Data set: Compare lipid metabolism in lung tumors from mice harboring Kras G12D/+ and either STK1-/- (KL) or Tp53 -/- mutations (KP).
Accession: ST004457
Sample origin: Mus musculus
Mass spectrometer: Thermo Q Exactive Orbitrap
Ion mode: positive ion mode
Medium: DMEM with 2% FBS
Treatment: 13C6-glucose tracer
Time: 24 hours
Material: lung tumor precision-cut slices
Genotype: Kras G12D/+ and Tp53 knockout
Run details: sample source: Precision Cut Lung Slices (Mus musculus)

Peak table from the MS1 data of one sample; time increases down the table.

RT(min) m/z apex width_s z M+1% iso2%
6.66 493.280 1.1e6 5 1 25 -
6.66 351.298 9.7e5 6 1 19 -
6.67 386.326 1.3e6 6 1 24 -
6.68 500.276 2.8e6 5 1 24 4
6.68 339.289 1.3e6 8 1 19 -
6.68 582.376 1.1e6 5 1 30 8
6.69 581.308 1.9e6 5 1 24 6
6.69 599.319 8.8e5 5 1 25 -
6.69 584.318 8.4e5 5 1 26 -
6.70 487.355 4.9e6 5 1 26 4
6.70 482.324 2.5e6 5 1 24 -
6.71 410.347 2.7e6 5 1 18 -
6.71 546.399 9.9e5 6 1 35 8
6.72 524.298 4.6e6 6 1 24 5
6.72 570.340 2.1e6 5 1 25 5
6.72 329.159 1.3e6 5 1 15 -
6.73 403.232 2.8e6 5 1 21 -
6.73 517.329 1.1e6 6 1 27 -
6.74 519.316 1.7e6 8 1 22 -
6.75 442.352 3.3e6 6 1 26 8
6.75 596.392 2.7e6 6 1 31 6
6.75 397.331 1.1e6 7 1 25 -
6.75 532.280 8.6e5 7 - - -
6.76 725.481 8.6e5 5 1 43 11
6.76 704.389 1.3e6 6 1 37 7
6.78 445.308 1.3e6 5 1 23 -
6.78 644.494 9.5e5 5 1 33 -
6.79 452.277 3.4e6 8 - - -
6.79 349.294 1.4e6 5 1 20 -
6.79 366.321 1.2e6 5 1 20 -
6.79 502.373 9.4e5 7 - - -
6.81 493.292 9.1e5 5 - - -
6.81 511.303 8.5e5 6 1 29 -
6.83 692.449 9.2e5 5 1 34 10
6.83 559.324 3.0e6 5 1 26 5
6.83 622.407 2.4e6 13 1 32 9
6.83 545.332 1.9e6 5 1 24 -
6.84 542.321 3.1e6 5 1 30 -
6.85 313.321 3.1e6 13 1 20 -
6.85 332.320 2.2e6 7 1 22 -
6.85 600.467 1.2e6 5 1 27 -
6.86 547.349 7.6e6 5 1 25 4
6.86 398.326 3.4e6 6 1 21 4
6.86 571.349 2.2e6 5 1 27 6
6.86 566.321 1.9e6 6 1 32 -
6.87 568.339 7.9e6 5 1 31 6
6.87 592.350 3.1e6 5 1 26 5
6.87 614.332 1.8e6 5 1 25 6
6.88 574.339 6.9e6 5 1 28 6
6.88 448.342 6.7e6 6 1 30 4
6.88 454.329 9.7e5 6 1 29 -
6.89 482.324 8.5e6 6 1 24 5
6.89 509.337 3.4e6 6 1 24 3
6.89 485.334 2.0e6 5 1 21 -
6.89 486.349 1.0e6 5 - - -
6.90 305.268 1.9e6 6 1 17 -
6.90 504.306 9.8e5 5 1 27 -
6.91 517.329 8.1e6 6 1 25 4
6.91 539.311 1.2e6 6 1 21 -
6.92 556.442 1.6e6 5 1 31 5
6.93 478.293 5.7e6 6 1 24 4
6.94 467.373 1.4e6 9 1 32 7
6.94 481.303 1.2e6 5 1 21 -
6.95 624.423 1.0e6 5 1 31 -
6.96 526.292 5.2e6 5 1 31 6
6.96 505.302 2.0e6 5 1 22 -
6.96 524.274 1.9e6 5 1 24 -
6.96 529.302 1.2e6 5 1 29 -
6.96 668.413 1.2e6 6 1 33 7
6.97 348.274 1.8e6 5 1 18 -
6.97 445.308 7.6e6 5 1 22 3
6.97 410.266 1.1e6 5 1 24 -
6.97 467.290 8.9e5 5 1 22 -
6.98 311.294 3.0e6 5 1 24 -
6.98 728.447 1.6e6 5 1 43 11
6.99 706.465 6.2e6 5 1 38 9
6.99 666.397 8.0e5 6 1 36 -
7.00 326.378 6.5e6 8 1 24 -
7.00 504.334 5.2e6 5 1 23 5
7.00 512.416 2.0e6 6 1 29 -
7.00 526.315 1.7e6 5 1 26 5
7.01 486.323 5.6e6 5 1 24 -
7.01 332.320 2.5e6 5 1 20 5
7.01 468.313 2.2e6 5 1 24 -
7.01 261.242 1.1e6 5 1 20 -
7.02 571.349 6.8e6 6 1 31 4
7.02 545.332 3.2e6 6 1 25 -
7.03 542.322 7.8e6 6 1 26 -
7.03 590.321 2.9e6 6 1 31 6
7.04 566.321 6.0e6 5 1 30 -
7.04 569.332 1.8e6 5 1 25 -
7.05 558.295 7.9e5 6 1 28 -
7.08 468.389 2.8e6 5 1 22 4
7.09 694.464 2.2e6 5 1 42 13
7.09 624.386 2.1e6 6 1 33 8
7.10 341.304 3.6e6 6 1 23 4
7.10 548.274 1.6e6 7 1 23 6
7.10 601.334 9.0e5 5 1 33 -
7.11 529.302 3.6e6 6 1 27 5
7.11 500.274 1.1e6 6 1 25 -
7.11 422.323 3.4e6 7 1 29 5
7.11 481.302 2.9e6 5 1 22 3
7.12 505.302 4.3e6 6 1 27 4
7.12 524.274 2.9e6 7 1 29 -
7.12 610.407 9.7e5 6 1 41 -
7.13 521.331 3.0e6 7 1 26 -
7.13 509.383 2.8e6 6 - - -
7.13 511.389 2.6e6 6 1 35 -
7.13 508.379 1.9e6 6 - - -
7.13 513.396 1.6e6 6 1 22 30
7.13 504.365 1.5e6 5 - - -
7.14 507.376 2.4e6 6 - - -
7.14 506.372 1.8e6 6 - - -
7.14 510.386 1.8e6 6 - - -
7.14 505.369 1.6e6 6 - - -
7.14 534.295 1.4e6 7 1 35 9
7.14 526.313 1.3e6 7 - - -
7.14 503.362 1.2e6 6 - - -
7.14 478.329 8.2e5 5 1 19 -
7.14 427.305 8.2e5 6 1 35 -
7.15 555.387 8.8e5 7 1 27 -
7.16 638.402 4.8e6 6 1 36 8
7.16 508.339 1.2e6 8 1 24 -
7.17 424.363 2.7e6 5 1 22 -
7.18 307.333 3.7e6 10 1 20 -
7.19 289.323 3.1e6 10 1 20 -
7.19 450.357 1.1e6 6 1 33 -
7.19 439.341 9.1e5 7 - - -
7.20 546.355 1.3e6 5 1 25 8
7.20 699.371 1.1e6 7 1 34 10
7.21 300.289 4.2e6 8 1 17 -
7.21 652.454 1.2e6 5 1 45 -
7.22 282.279 3.8e6 9 1 22 -
7.22 402.357 1.3e6 7 1 24 -
7.22 285.242 8.0e5 18 - - -
7.23 454.292 8.6e6 5 1 24 4
7.23 457.302 2.2e6 5 1 20 5
7.23 582.376 1.3e6 6 1 25 16
7.23 476.274 1.1e6 5 1 22 -
7.23 676.416 8.8e5 6 1 41 -
7.24 719.533 2.2e6 6 1 37 10
7.24 568.360 1.8e6 5 1 31 7
7.24 351.229 2.3e6 4 1 24 -
7.24 634.368 1.3e6 4 1 34 -
7.25 346.274 8.8e6 5 1 22 3
7.25 648.384 2.1e6 5 1 33 6
7.25 381.335 1.3e6 7 1 22 -
7.25 421.339 9.7e5 4 1 21 -
7.26 258.279 1.2e6 6 1 17 -
7.26 296.294 8.6e5 5 1 20 -
7.27 597.386 2.4e6 5 1 30 7
7.27 363.310 2.0e6 5 1 16 -
7.28 623.316 3.9e6 4 1 31 7
7.28 341.305 3.8e6 5 1 22 4
7.28 586.333 3.1e6 4 1 26 10
7.28 570.355 2.8e6 4 1 28 7
7.28 417.336 2.0e6 5 1 24 -
7.28 380.336 1.9e6 5 - - -
7.28 604.344 1.4e6 5 1 29 13
7.28 565.313 1.2e6 4 - - -
7.28 573.365 9.7e5 4 1 30 -
7.28 336.326 8.9e5 10 - - -
7.30 608.391 4.5e6 7 1 29 -
7.33 502.358 3.4e6 6 - - -
7.33 610.407 2.6e6 6 1 34 9
7.34 508.379 6.0e6 6 - - -
7.35 507.375 7.8e6 6 - - -
7.35 506.372 5.8e6 6 - - -
7.35 513.396 5.7e6 6 1 17 -
7.35 510.386 5.2e6 6 - - -
7.35 505.369 5.1e6 6 - - -
7.35 504.365 4.3e6 6 - - -
7.35 444.368 4.0e6 10 1 29 -
7.35 503.361 3.4e6 7 - - -
7.35 515.402 1.9e6 6 - - -
7.35 446.375 1.2e6 10 1 24 7
7.35 478.329 1.2e6 7 1 46 -
7.35 515.313 9.0e5 6 2 54 -
7.38 521.331 6.9e6 8 1 26 -
7.38 528.308 1.8e6 6 1 27 11
7.38 525.365 4.8e6 6 1 22 6
7.38 534.295 2.9e6 8 1 28 6
7.38 319.284 2.3e6 5 1 16 -
7.39 555.387 1.4e6 11 - - -
7.39 336.310 7.9e5 6 1 22 -
7.40 546.355 2.6e6 6 1 29 8
7.41 315.174 2.7e6 5 1 24 5
7.41 549.365 9.3e5 7 1 32 -
7.42 336.326 2.2e6 6 1 25 -
7.42 625.416 9.7e5 10 1 33 -
7.42 469.343 8.4e5 6 1 33 -
7.44 309.349 3.6e6 14 1 19 -
7.44 475.297 2.5e6 5 1 29 8
7.44 436.282 1.2e6 6 1 24 -
7.45 285.242 1.2e6 8 1 15 -
7.45 680.449 1.1e6 7 1 37 -
7.45 467.336 8.5e5 6 1 44 -
7.45 476.274 3.8e6 7 1 25 5
7.45 302.305 2.4e6 12 1 18 -
7.45 676.415 1.4e6 9 - - -
7.45 479.285 9.6e5 7 1 19 -
7.45 624.423 9.5e5 5 1 28 -
7.46 638.439 2.2e6 5 1 35 7
7.48 480.308 4.8e6 5 1 24 4
7.48 504.308 1.8e6 6 1 26 7
7.49 409.331 1.3e6 5 1 27 -
7.50 360.362 2.5e6 10 1 25 4
7.52 275.258 1.5e6 6 1 22 -
7.52 500.372 8.8e5 5 1 34 -
7.52 690.431 1.3e6 15 1 37 10
7.56 462.297 1.0e6 5 1 26 -
7.57 352.321 3.6e6 6 1 21 2
7.57 482.405 8.7e5 5 1 26 -
7.58 694.465 6.3e6 6 1 38 9
7.58 544.337 6.8e6 6 1 29 6
7.58 547.347 3.2e6 6 1 21 5
7.58 716.447 1.4e6 6 1 36 9
7.60 515.387 7.6e6 6 1 29 4
7.60 414.357 4.9e6 6 1 24 4
7.60 660.421 3.3e6 7 1 33 7
7.62 417.336 7.9e6 6 1 32 4
7.62 435.346 2.1e6 5 1 30 4
7.62 477.393 1.3e6 5 1 30 -
7.62 344.261 1.1e6 10 1 19 -
7.63 399.325 3.3e6 6 1 27 5
7.63 457.328 3.2e6 8 1 30 5
7.64 379.238 1.1e6 5 1 22 -
7.67 348.289 9.8e5 5 1 21 -
7.68 483.318 3.2e6 5 1 17 5
7.68 502.290 2.9e6 6 1 24 5
7.68 688.499 2.0e6 5 1 47 11
7.68 587.355 1.0e6 5 1 31 -
7.68 438.378 8.1e5 6 - - -
7.69 452.373 5.7e6 6 1 30 -
7.69 454.380 1.9e6 5 1 24 -
7.69 693.454 1.7e6 6 - - -
7.69 720.421 1.1e6 6 1 36 8
7.69 353.245 8.5e5 5 1 21 -
7.70 425.287 5.8e6 4 1 24 4
7.70 403.305 5.7e6 5 1 23 2
7.70 473.340 3.0e6 5 1 22 -
7.70 658.405 9.6e5 7 1 35 -
7.70 360.352 8.1e5 8 1 29 -
7.71 676.416 8.2e5 5 1 35 -
7.72 672.421 4.2e6 9 1 35 9
7.72 602.371 2.6e6 5 1 34 7
7.72 566.381 1.4e6 5 1 30 -
7.72 620.380 1.4e6 5 1 29 -
7.72 594.376 1.0e6 6 - - -
7.72 642.364 9.2e5 5 1 37 -
7.72 672.525 8.5e5 5 1 31 -
7.73 301.211 2.0e6 7 1 17 8
7.74 580.397 2.5e6 6 1 28 -
7.74 351.250 2.0e6 6 1 23 -
7.75 317.247 1.3e6 6 1 22 -
7.76 329.268 2.1e6 7 1 18 -
7.76 269.247 1.4e6 5 1 20 -
7.76 311.258 8.5e5 8 - - -
7.77 572.371 1.5e6 5 1 32 10
7.77 518.405 9.8e5 8 - - -
7.79 545.361 2.6e6 7 1 28 6
7.79 518.300 8.5e5 5 1 27 -
7.80 628.499 1.0e6 5 1 39 -
7.81 537.368 8.5e6 6 1 27 5
7.81 504.342 5.5e6 5 1 27 3
7.81 389.268 8.2e5 6 1 27 -
7.82 514.380 1.9e6 5 - - -
7.82 513.365 1.5e6 6 1 19 -
7.83 510.355 4.7e6 6 1 26 5
7.83 485.370 1.4e6 6 1 21 -
7.85 556.397 1.0e6 6 1 28 -
7.86 532.365 2.6e6 5 1 29 5
7.86 530.324 2.1e6 6 1 28 -
7.86 554.347 1.2e6 4 1 22 -
7.86 514.355 2.5e6 5 - - -
7.86 327.232 1.1e6 6 1 27 -
7.86 360.352 9.8e5 5 1 23 -
7.88 280.263 9.0e5 5 1 21 -
7.89 518.405 2.2e6 5 1 28 -
7.89 584.473 1.1e6 5 1 32 8
7.90 548.371 2.2e6 5 1 31 13
7.90 523.360 1.7e6 6 1 27 -
7.90 552.366 1.2e6 6 1 28 -
7.91 551.381 1.2e6 6 1 25 20
7.92 495.321 1.3e6 7 1 24 -
7.92 441.307 1.2e6 5 1 15 -
7.92 468.308 1.0e6 6 1 25 -
7.92 608.428 9.7e5 8 1 36 -
7.93 460.280 7.2e6 8 1 23 3
7.93 343.295 1.6e6 37 1 20 -
7.93 443.323 1.4e6 6 1 19 -
7.93 462.295 1.3e6 7 - - -
7.93 371.326 1.1e6 38 - - -
7.93 652.419 7.9e5 6 1 37 -
7.95 466.389 1.4e6 6 1 32 10
7.95 379.284 1.1e6 5 1 24 -
7.98 540.447 1.3e6 5 1 29 7
8.00 506.361 1.6e6 6 1 27 -
8.01 674.463 8.9e5 5 1 41 -
8.01 666.471 8.3e5 6 1 37 12
8.05 508.377 1.6e6 6 1 31 5
8.08 527.381 4.0e6 6 1 25 9
8.08 546.354 2.1e6 6 1 28 6
8.12 659.287 2.3e6 5 1 36 7
8.12 696.354 9.5e5 6 - - -
8.17 678.471 5.1e6 9 1 39 9
8.18 608.393 1.8e6 5 1 32 5
8.19 504.307 9.9e5 6 1 27 5
8.20 622.408 5.0e6 7 1 33 7
8.20 808.571 2.0e6 8 1 45 14
8.20 636.460 1.4e6 13 1 35 9
8.20 732.479 1.2e6 6 1 37 8
8.23 566.382 1.8e6 6 1 29 6
8.23 676.455 1.7e6 7 1 37 -
8.29 642.515 1.1e6 5 1 31 8
8.31 549.362 5.8e6 6 1 25 9
8.32 562.326 1.9e6 5 1 31 6
8.32 1047.734 1.1e6 4 1 59 20
8.38 598.489 1.1e6 5 1 31 7
8.40 504.306 3.9e6 6 1 27 6
8.40 703.538 3.5e6 8 1 40 10
8.40 692.486 8.9e5 8 1 42 10
8.41 963.641 3.5e6 5 1 53 17
8.41 985.623 1.2e6 5 1 53 18
8.41 966.651 8.6e5 4 1 43 18
8.41 680.450 3.1e6 5 1 36 9
8.43 523.324 1.9e6 6 1 30 5
8.44 664.455 1.3e6 10 1 61 17
8.48 554.463 9.7e5 5 1 33 6
8.49 550.387 1.1e6 6 1 32 11
8.51 666.471 1.5e6 5 1 39 10
8.51 690.471 9.4e5 6 1 38 -
8.57 543.419 3.1e6 6 1 30 6
8.60 678.471 5.6e6 16 1 37 10
8.65 672.505 8.1e5 13 - - -
8.73 849.694 2.0e6 6 1 59 -
8.73 673.590 1.6e6 7 1 48 12
8.76 830.554 1.9e6 6 1 48 -
8.78 565.400 4.0e6 6 1 29 6
8.78 530.358 1.2e6 6 1 30 -
8.79 508.376 6.0e6 5 1 31 4
8.80 542.412 9.2e5 5 - - -
8.81 538.387 1.1e6 5 - - -
8.81 508.412 9.7e5 5 1 26 -
8.82 510.392 3.0e6 6 1 31 4
8.89 501.371 3.0e6 6 1 30 6
8.89 523.353 1.2e6 6 1 26 5
8.90 828.539 9.1e5 14 1 49 -
8.96 594.413 1.7e6 6 1 32 7
8.97 771.646 2.2e6 4 1 50 12
8.97 793.628 8.4e5 4 1 45 13
9.10 925.520 8.7e5 5 1 47 15
9.12 539.392 1.4e6 9 1 30 6
9.16 655.585 2.9e6 5 1 42 9
9.19 790.559 6.1e6 16 1 48 13
9.20 755.560 1.2e6 5 1 48 15
9.20 760.515 1.2e6 5 1 49 -
9.23 771.645 5.7e6 4 1 47 12
9.23 793.627 1.9e6 4 1 49 13
9.26 552.402 1.5e6 6 1 30 11
9.26 656.405 8.6e5 6 1 33 28
9.30 812.542 1.0e6 26 1 44 10
9.39 657.235 1.3e6 5 1 26 7
9.42 598.431 8.3e5 5 1 35 -
9.45 619.613 9.4e5 4 1 41 10
9.51 788.543 3.1e6 13 1 48 -
9.53 508.436 3.5e6 6 1 36 -
9.54 510.442 1.2e6 6 1 28 -
9.62 925.520 1.2e6 5 1 53 -
9.68 899.709 2.0e6 61 1 70 21
9.68 974.728 9.8e5 59 - - -
9.69 823.657 8.8e6 4 1 62 17
9.69 849.693 3.5e6 59 1 59 18
9.69 1073.923 2.1e6 6 1 82 32
9.69 879.741 1.2e6 59 1 55 17
9.69 825.694 1.0e6 83 - - -
9.71 622.444 7.0e6 6 1 35 8
9.71 826.507 9.4e5 5 1 40 -
9.74 860.512 9.6e5 6 1 46 16
9.80 748.548 3.1e6 13 - - -
9.83 803.543 1.9e6 4 1 51 14
9.84 606.476 2.6e6 5 1 34 5
9.84 973.725 1.4e6 63 - - -
9.91 788.543 1.7e6 10 1 50 -
9.91 674.592 1.0e6 52 - - -
9.92 818.590 9.0e5 17 - - -
9.94 673.589 2.1e6 55 - - -
9.95 746.532 3.9e6 37 1 45 -
9.99 927.535 1.2e6 6 1 56 -
10.03 786.512 1.0e6 5 1 42 13
10.04 512.197 2.4e6 5 1 21 4
10.04 1686.892 8.4e5 5 1 85 43
10.05 832.958 2.0e6 5 2 88 -
10.05 1153.720 1.3e6 6 1 61 27
10.05 860.313 1.1e6 5 1 46 13
10.05 749.542 2.1e6 5 1 40 -
10.08 759.929 1.5e6 7 2 73 -
10.09 512.458 2.2e6 6 1 31 -
10.09 514.465 1.0e6 6 1 30 -
10.10 510.451 6.3e6 6 1 33 -
